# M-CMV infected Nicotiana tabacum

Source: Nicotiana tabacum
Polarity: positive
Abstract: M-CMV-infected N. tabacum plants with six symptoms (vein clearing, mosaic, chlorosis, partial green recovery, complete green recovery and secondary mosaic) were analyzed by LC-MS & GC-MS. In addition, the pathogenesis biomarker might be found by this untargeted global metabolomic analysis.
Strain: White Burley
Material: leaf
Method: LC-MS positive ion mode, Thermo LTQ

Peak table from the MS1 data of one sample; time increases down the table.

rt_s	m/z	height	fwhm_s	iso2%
277	510.5	1.2e4	10	-
277	372.2	5.9e4	4	-
277	432.1	3.4e4	1	-
277	268.1	3.1e4	2	-
277	134.1	2.8e4	2	-
277	432.9	2.7e4	2	-
277	282.1	1.6e4	3	-
277	342.4	1.5e4	2	-
277	624.6	1.2e4	6	-
277	247.2	9.7e3	5	-
278	216.2	2.9e4	2	-
278	230.1	2.6e4	2	-
278	386.2	2.4e4	3	-
278	604.2	1.8e4	3	-
278	703.8	1.4e4	3	-
278	299.3	1.1e4	11	-
279	473.3	4.6e4	2	-
279	388.2	4.3e4	2	-
279	395.4	3.8e4	2	-
279	373.3	3.2e4	3	-
279	371.3	2.9e4	3	-
279	365.4	2.4e4	2	-
279	327.3	2.2e4	3	-
279	326.3	1.7e4	4	-
279	881.9	1.5e4	6	-
279	487.2	1.3e4	2	-
279	465.4	1.3e4	3	-
279	609.6	1.2e4	4	-
279	366.3	1.1e4	3	-
279	328.4	1.1e4	5	-
279	732.5	1.0e4	5	-
279	325.3	1.7e4	2	-
279	519.3	1.5e4	11	-
279	501.5	3.4e4	3	-
279	256.2	2.4e4	3	-
279	636.2	2.0e4	4	-
279	658.7	1.5e4	4	-
279	890.1	1.2e4	3	-
279	593.2	1.0e4	5	-
280	520.2	3.4e4	3	-
280	441.5	2.5e4	4	-
280	739.5	1.9e4	3	-
280	447.4	1.9e4	3	-
280	692.5	1.3e4	2	-
280	579.4	1.2e4	9	-
280	298.3	1.1e4	18	-
280	268.3	5.9e4	2	-
280	337.3	4.5e4	2	-
280	313.5	3.4e4	3	-
280	333.2	3.3e4	2	-
280	791.5	3.2e4	2	-
280	269.3	3.2e4	3	-
280	734.2	2.5e4	5	-
280	431.4	2.5e4	2	-
280	442.3	2.2e4	3	-
280	278.5	2.1e4	3	-
280	538.1	1.9e4	2	-
280	270.3	1.4e4	8	-
280	261.2	1.4e4	7	-
280	813.6	1.4e4	2	-
280	524.6	1.2e4	7	-
281	426.3	3.8e4	2	18
281	223.1	3.4e4	2	-
281	809.3	2.1e4	4	-
281	335.3	1.6e4	4	-
281	92.2	1.4e4	4	-
281	257.2	1.4e4	4	-
281	653.5	1.2e4	4	-
281	831.7	1.2e4	3	-
281	267.3	1.1e4	3	-
281	469.3	1.9e4	3	-
281	284.3	1.2e4	4	-
281	404.3	1.1e4	4	-
281	648.2	1.0e4	5	-
281	423.5	1.0e4	5	-
282	471.5	5.9e4	2	-
282	305.3	5.0e4	3	-
282	363.5	3.7e4	2	-
282	645.4	3.3e4	2	-
282	436.3	2.0e4	2	-
282	667.5	1.3e4	3	-
282	539.3	1.2e4	7	-
282	816.0	1.2e4	4	-
282	829.8	1.0e4	5	-
282	571.5	1.5e4	2	-
282	411.4	1.1e4	4	-
282	80.2	1.1e4	17	-
283	389.4	3.0e4	3	-
283	235.1	2.6e4	3	-
283	402.3	1.6e4	4	-
283	174.2	1.6e4	4	-
283	191.1	1.4e4	12	-
283	190.1	1.4e4	6	-
283	233.3	2.0e4	5	-
283	862.7	1.7e4	3	-
283	295.2	1.5e4	8	-
283	684.3	1.5e4	4	-
283	224.1	1.4e4	6	-
283	705.6	1.3e4	6	-
283	223.1	4.1e4	2	-
